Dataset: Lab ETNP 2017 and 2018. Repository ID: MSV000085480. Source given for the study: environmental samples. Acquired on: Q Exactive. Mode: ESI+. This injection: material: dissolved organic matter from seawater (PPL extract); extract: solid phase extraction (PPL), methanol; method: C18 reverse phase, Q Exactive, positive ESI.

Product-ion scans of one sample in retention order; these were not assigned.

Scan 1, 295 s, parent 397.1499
strong (>30%): 273.1125 287.1280 305.1388 315.1230 315.1597 333.1333 351.1464 361.1282 361.1658 379.1360

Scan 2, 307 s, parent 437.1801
strong (>30%): 135.0802 173.0957 285.1487 313.1440 355.1543 373.1684 391.1793 401.1605 419.1322 419.1783

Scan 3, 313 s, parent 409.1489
strong (>30%): 345.1333 391.1386 391.1774 409.1461
medium (5-30%): 299.1284 327.1226 327.1598 345.1713 363.1431 373.1686

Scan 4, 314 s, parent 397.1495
strong (>30%): 273.1125 287.1282 315.1225 315.1591 333.1333 333.1703 351.1446 361.1665 379.1347 379.1817

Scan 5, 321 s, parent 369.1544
strong (>30%): 199.1116 203.1068 245.1176 259.1328 287.1277 305.1387 323.1500 333.1334 351.1419 369.1502

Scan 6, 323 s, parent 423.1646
strong (>30%): 405.1519 423.1616
medium (5-30%): 281.1162 313.1421 327.1216 341.1370 345.1319 359.1476 377.1588 387.1402

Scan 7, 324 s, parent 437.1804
strong (>30%): 355.1538 419.1723 437.1866
medium (5-30%): 161.0962 267.1382 295.1332 313.1441 327.1603 373.1656 401.1593

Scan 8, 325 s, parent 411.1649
strong (>30%): 109.0650 241.1227 287.1284 329.1388 333.1341 347.1497 349.2479 365.1599 375.1418 393.1526

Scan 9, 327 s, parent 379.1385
strong (>30%): 315.1592 343.1543 361.1654 379.1360
medium (5-30%): 269.1537 297.1487 315.1225 333.1330 333.1705 361.1277

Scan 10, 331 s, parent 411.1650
strong (>30%): 269.1176 283.1331 287.1286 301.1436 329.1386 333.1339 347.1493 375.1406 393.1508 411.1607

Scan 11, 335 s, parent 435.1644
strong (>30%): 435.1606
medium (5-30%): 311.1262 325.1423 353.1379 371.1459 371.1899 389.1565 399.1336 399.1880 417.1487

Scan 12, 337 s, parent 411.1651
strong (>30%): 287.1284 301.1441 329.1381 333.1337 347.1494 375.1396 393.1509 411.1601
medium (5-30%): 227.1066 269.1175

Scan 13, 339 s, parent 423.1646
strong (>30%): 423.1621
medium (5-30%): 123.0805 299.1278 313.1437 341.1404 341.1712 359.1476 387.1387 387.1867 405.1502

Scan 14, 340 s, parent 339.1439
strong (>30%): 215.1069 229.1229 275.1280 293.1386 303.1230 303.1594 321.1332 321.1699 339.1420
medium (5-30%): 187.1116

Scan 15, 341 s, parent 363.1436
strong (>30%): 363.1418
medium (5-30%): 257.1172 271.1331 299.1285 299.1646 317.1390 317.1753 327.1596 345.1334 345.1707

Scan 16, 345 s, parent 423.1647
strong (>30%): 161.0962 299.1280 313.1443 317.1381 341.1702 359.1484 359.1877 387.1851 405.1468 405.1930

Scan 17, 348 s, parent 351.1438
strong (>30%): 333.1333 333.1703 351.1419
medium (5-30%): 171.1170 241.1226 259.1334 287.1285 287.1645 305.1386 315.1590

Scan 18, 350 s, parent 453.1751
strong (>30%): 453.1701
medium (5-30%): 109.0650 119.0852 121.0647 135.0801 187.1120 371.1487 389.1555 418.1460 435.1588

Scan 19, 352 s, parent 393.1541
strong (>30%): 375.1429 393.1522
medium (5-30%): 283.1332 301.1440 311.1646 329.1383 329.1756 347.1491 357.1699 375.1823

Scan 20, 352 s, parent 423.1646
strong (>30%): 107.0856 299.1287 313.1433 341.1378 341.1756 359.1473 359.1874 387.1375 387.1859 405.1486

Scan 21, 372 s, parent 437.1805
strong (>30%): 437.1771
medium (5-30%): 107.0859 109.0651 133.1013 313.1436 327.1587 355.1547 373.1644 401.2057 419.1660

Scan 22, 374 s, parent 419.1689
strong (>30%): 419.1665
medium (5-30%): 109.0650 145.1010 161.0967 173.0966 327.1586 355.1929 373.1624 401.1546 401.1968

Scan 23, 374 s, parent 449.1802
strong (>30%): 449.1768
medium (5-30%): 95.0492 107.0852 119.0858 133.1008 157.1012 339.1578 385.1603 413.2028 431.1598

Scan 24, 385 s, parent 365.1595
strong (>30%): 301.1436 347.1485 347.1861 365.1574
medium (5-30%): 255.1386 283.1694 301.1799 319.1544 329.1380 329.1751

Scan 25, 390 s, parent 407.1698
strong (>30%): 407.1668
medium (5-30%): 107.0857 119.0858 325.1806 343.1577 343.1911 371.1476 371.1873 389.1590 389.2007

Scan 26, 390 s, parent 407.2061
strong (>30%): 135.0805 159.1171 171.1172 255.1389 325.1798 343.1596 343.1848 371.1876 389.1529 389.2021

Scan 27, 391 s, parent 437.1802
strong (>30%): 107.0856 109.0649 119.0855 161.0964 285.1486 355.1915 373.1602 373.2076 401.1504 419.1608

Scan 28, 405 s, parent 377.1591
strong (>30%): 377.1574
medium (5-30%): 157.1011 285.1490 299.1641 313.1440 313.1806 331.1539 341.1754 359.1485 359.1863

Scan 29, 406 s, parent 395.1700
strong (>30%): 285.1486 377.1557 395.1667
medium (5-30%): 95.0855 145.1010 271.1335 313.1433 331.1542 359.1477 359.1878

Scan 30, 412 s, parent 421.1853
strong (>30%): 421.1831
medium (5-30%): 107.0859 173.0964 297.1488 311.1636 339.1581 357.1690 375.1791 385.1594 403.1708

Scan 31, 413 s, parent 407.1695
strong (>30%): 407.1667
medium (5-30%): 109.0650 135.0799 213.1279 325.1800 343.1548 343.1909 375.1422 389.1515 389.1990

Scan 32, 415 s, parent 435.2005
strong (>30%): 435.2055
medium (5-30%): 95.0855 107.0857 109.0649 119.0855 161.0959 189.0912 371.1848 399.1799 417.1881

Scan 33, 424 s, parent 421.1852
strong (>30%): 421.1833
medium (5-30%): 107.0857 109.0651 119.0856 147.0808 357.2069 385.1595 385.2063 403.1687 403.2130

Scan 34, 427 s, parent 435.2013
strong (>30%): 435.2060
medium (5-30%): 95.0491 107.0857 119.0858 133.1014 135.0806 145.1016 371.1838 399.1778 417.1881

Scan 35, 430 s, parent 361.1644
strong (>30%): 361.1627
medium (5-30%): 169.1700 255.1381 269.1541 283.1336 297.1489 315.1590 325.1802 343.1537 343.1909

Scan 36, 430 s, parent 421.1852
strong (>30%): 421.1825
medium (5-30%): 107.0857 133.1012 157.1015 339.1599 357.1682 357.2085 375.1791 403.1707 403.2212

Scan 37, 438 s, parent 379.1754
strong (>30%): 361.1648 379.1730
medium (5-30%): 107.0854 241.1226 255.1373 269.1537 315.1592 333.1703 343.1581 343.1891

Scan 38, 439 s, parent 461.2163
strong (>30%): 93.0699 95.0856 105.0701 107.0858 119.0855 133.1015 145.1015 173.0967 187.1121 443.2032

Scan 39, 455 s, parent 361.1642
strong (>30%): 361.1622
medium (5-30%): 157.1015 283.1355 283.1650 297.1490 297.1851 315.1587 315.1952 343.1537 343.1908

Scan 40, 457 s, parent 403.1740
strong (>30%): 403.1721
medium (5-30%): 107.0858 119.0856 121.1011 145.1012 157.1010 339.1959 367.1882 385.1574 385.2048

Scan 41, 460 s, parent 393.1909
strong (>30%): 393.1874
medium (5-30%): 119.0858 145.1012 171.1169 173.0963 255.1378 315.1588 329.1736 357.1685 375.1768

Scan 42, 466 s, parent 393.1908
strong (>30%): 393.1870
medium (5-30%): 95.0857 107.0856 109.1011 121.1010 157.1009 329.1758 329.2127 333.1719 375.1783

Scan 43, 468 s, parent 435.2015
strong (>30%): 435.1987
medium (5-30%): 95.0857 107.0856 109.0651 119.0855 131.0856 135.0807 145.1012 161.0964 417.1829

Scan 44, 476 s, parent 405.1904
strong (>30%): 405.1885
medium (5-30%): 95.0856 105.0699 107.0857 109.1012 119.0856 171.1171 341.1751 373.1645 387.1747

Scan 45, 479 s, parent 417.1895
strong (>30%): 417.1857
medium (5-30%): 107.0850 109.0645 119.0854 123.0801 133.1006 187.1103 381.2037 399.1768 399.2151

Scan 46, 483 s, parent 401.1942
strong (>30%): 93.0699 119.0855 123.0805 157.1012 171.1162 339.1947 357.2069 367.1906 385.1617 385.2028

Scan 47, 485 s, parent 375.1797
strong (>30%): 375.1781
medium (5-30%): 81.0699 93.0699 121.1012 157.1016 171.1170 283.1694 339.1964 357.1691 357.2071

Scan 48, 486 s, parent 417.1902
strong (>30%): 417.1862
medium (5-30%): 105.0697 107.0853 109.0646 119.0858 121.1012 133.1009 171.1165 399.1704 399.2162

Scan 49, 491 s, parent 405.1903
strong (>30%): 405.1866
medium (5-30%): 95.0853 105.0697 107.0853 109.0646 173.0971 185.1317 341.2101 387.1745 387.2154

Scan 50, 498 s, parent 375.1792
strong (>30%): 375.1780
medium (5-30%): 119.0859 133.1016 283.1701 311.1642 311.2007 329.1752 339.1959 357.1715 357.2054

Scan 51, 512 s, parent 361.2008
strong (>30%): 361.2003
medium (5-30%): 84.0810 86.0965 127.0391 138.1278 169.1698 171.1169 297.1851 343.1524 343.1906

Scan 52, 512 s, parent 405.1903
strong (>30%): 93.0700 95.0855 105.0704 107.0855 109.0648 133.1012 145.1013 183.1173 341.2106 387.2163

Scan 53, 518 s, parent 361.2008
strong (>30%): 84.0810 361.2001
medium (5-30%): 119.0854 133.1014 138.1278 159.1171 169.1702 297.1849 315.1965 343.1907

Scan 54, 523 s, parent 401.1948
strong (>30%): 401.1931
medium (5-30%): 93.0698 107.0852 119.0854 121.1012 133.1010 135.0802 159.1168 383.1823 383.2227

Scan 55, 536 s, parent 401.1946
strong (>30%): 401.1933
medium (5-30%): 81.0702 93.0700 107.0854 109.1012 119.0857 133.1013 161.0961 383.1841 383.2229

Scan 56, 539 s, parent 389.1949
strong (>30%): 389.1934
medium (5-30%): 95.0854 109.0648 119.0857 121.0648 121.1013 161.0961 353.1738 371.1833 371.2229

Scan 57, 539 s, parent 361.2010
strong (>30%): 361.1997
medium (5-30%): 84.0810 95.0856 119.0858 138.1278 145.1010 169.1698 171.1170 283.1698 343.1909

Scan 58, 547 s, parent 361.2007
strong (>30%): 361.1998
medium (5-30%): 84.0810 107.0856 119.0857 133.1010 149.0962 157.1013 159.1168 325.1801 343.1911

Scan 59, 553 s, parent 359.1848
strong (>30%): 359.1832
medium (5-30%): 93.0700 95.0856 105.0701 145.1008 157.1011 253.1596 281.1536 341.1742 341.2122

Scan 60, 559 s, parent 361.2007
strong (>30%): 361.1999
medium (5-30%): 107.0857 119.0856 133.1010 135.0806 159.1169 171.1169 173.0958 315.1951 343.1908

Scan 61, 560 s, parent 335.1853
strong (>30%): 95.0854 107.0855 119.0857 121.1013 133.1013 289.1797 299.2010 317.1748 317.2116 335.1832

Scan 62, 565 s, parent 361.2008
strong (>30%): 361.1996
medium (5-30%): 95.0856 109.1012 119.0855 159.1168 173.0954 283.1679 315.1587 315.1958 343.1898

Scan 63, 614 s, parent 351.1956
strong (>30%): 351.1933
medium (5-30%): 81.0701 95.0855 105.0701 107.0857 121.1013 133.1013 151.0753 209.1326 273.1641

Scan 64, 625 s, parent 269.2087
strong (>30%): 81.0702 95.0858 107.0856 109.1012 135.1170 145.1015 209.1337 223.1482 227.1431 251.1435

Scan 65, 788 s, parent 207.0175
strong (>30%): 115.9641 133.9747
medium (5-30%): 116.9719 156.9907 165.9910 184.0016

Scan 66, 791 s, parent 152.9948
strong (>30%): 89.0021 98.0074 100.0144 111.9684 112.0180 117.9596 129.9790
medium (5-30%): 88.0043 88.9525 135.9702
